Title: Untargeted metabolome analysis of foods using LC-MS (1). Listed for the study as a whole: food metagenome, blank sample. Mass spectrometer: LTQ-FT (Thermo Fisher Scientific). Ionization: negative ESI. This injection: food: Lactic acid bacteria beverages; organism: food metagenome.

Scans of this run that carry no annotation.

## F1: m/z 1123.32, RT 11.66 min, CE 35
mz,intensity
1102.66,100
389.91,35

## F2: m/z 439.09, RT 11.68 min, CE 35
mz,intensity
178.94,100
161.01,76
421.16,44
341.04,36
379.19,36
281.00,24
277.10,20
221.17,19
304.96,7
323.03,7
311.08,5
349.26,4
142.97,3

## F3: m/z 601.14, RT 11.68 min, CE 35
mz,intensity
341.04,100
383.28,95
439.22,65
221.04,42
259.00,41
178.90,38
583.31,36
503.17,32
425.04,30
541.22,12
323.06,12
443.08,9
281.00,5
340.40,5
263.29,5
311.30,4
421.19,4
413.08,4

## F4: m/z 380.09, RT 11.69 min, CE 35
mz,intensity
161.03,100
178.94,52
340.97,26
162.03,17
342.06,12
280.87,12
262.79,10
179.94,10
142.96,8
163.11,6
221.03,4
343.09,4
263.85,4

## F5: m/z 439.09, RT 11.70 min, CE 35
mz,intensity
161.03,100
179.00,68
421.12,67
341.13,58
379.21,55
277.01,36
221.12,27
280.86,18
263.07,16
250.20,7
323.01,7
176.77,5
143.14,5
133.22,4
403.32,4
251.00,3

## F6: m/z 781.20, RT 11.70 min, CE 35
mz,intensity
762.37,100
723.48,15
781.35,14
425.19,5

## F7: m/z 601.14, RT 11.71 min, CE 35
mz,intensity
383.19,100
340.97,98
259.09,80
439.18,67
583.38,56
503.26,53
178.92,51
221.08,35
541.25,30
424.93,29
323.09,27
442.61,12
280.86,11
443.30,6
413.24,5
523.33,5
485.25,5
250.50,4

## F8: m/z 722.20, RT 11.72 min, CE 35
mz,intensity
379.07,100
377.46,49
539.53,32
378.09,26

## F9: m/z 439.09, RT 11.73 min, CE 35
mz,intensity
161.00,100
178.96,94
341.09,83
379.14,67
277.10,55
421.15,36
221.19,30
323.11,14
143.04,13
250.65,9
259.12,9
262.89,4
129.01,4
403.31,3

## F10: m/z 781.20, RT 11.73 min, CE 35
mz,intensity
762.31,100
763.72,41
744.53,30
570.34,16
615.65,15

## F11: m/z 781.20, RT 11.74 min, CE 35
mz,intensity
763.30,100
762.09,45
652.91,20
764.47,15
440.13,6

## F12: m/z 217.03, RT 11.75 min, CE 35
mz,intensity
178.95,100
181.05,23
160.98,13
118.88,5
143.05,4

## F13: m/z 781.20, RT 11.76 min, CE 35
mz,intensity
762.13,100
763.59,75
742.33,19
407.63,18
439.10,12

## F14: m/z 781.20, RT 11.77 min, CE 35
mz,intensity
762.14,100
550.20,35
555.25,29
708.61,11
763.57,7

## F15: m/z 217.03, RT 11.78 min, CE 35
mz,intensity
178.95,100
180.99,23
160.95,7

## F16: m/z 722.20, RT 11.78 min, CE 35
mz,intensity
379.09,100
380.27,78
632.40,30
341.01,11

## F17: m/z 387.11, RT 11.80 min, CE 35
mz,intensity
341.14,100

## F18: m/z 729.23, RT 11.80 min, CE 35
mz,intensity
710.04,100

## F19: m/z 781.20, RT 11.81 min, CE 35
mz,intensity
763.49,100
439.20,82
571.42,64
762.10,31

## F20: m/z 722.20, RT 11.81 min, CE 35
mz,intensity
380.19,100
684.26,74
377.31,56
379.06,43

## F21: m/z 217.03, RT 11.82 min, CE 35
mz,intensity
179.05,100
180.95,16
160.89,6
142.97,6
118.94,4
131.00,3

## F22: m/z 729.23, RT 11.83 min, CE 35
mz,intensity
449.53,100

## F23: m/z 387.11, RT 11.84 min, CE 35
mz,intensity
341.14,100

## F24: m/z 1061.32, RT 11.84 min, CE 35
mz,intensity
1040.90,100
786.17,32

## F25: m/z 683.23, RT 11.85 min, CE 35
mz,intensity
341.25,100

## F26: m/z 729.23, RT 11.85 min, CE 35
mz,intensity
710.13,100
385.04,40

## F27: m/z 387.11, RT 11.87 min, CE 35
mz,intensity
341.17,100

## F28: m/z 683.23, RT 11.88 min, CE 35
mz,intensity
341.16,100

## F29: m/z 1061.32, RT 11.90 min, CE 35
mz,intensity
1042.07,100
882.72,62
920.36,54
516.29,36

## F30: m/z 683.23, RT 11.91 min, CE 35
mz,intensity
341.13,100
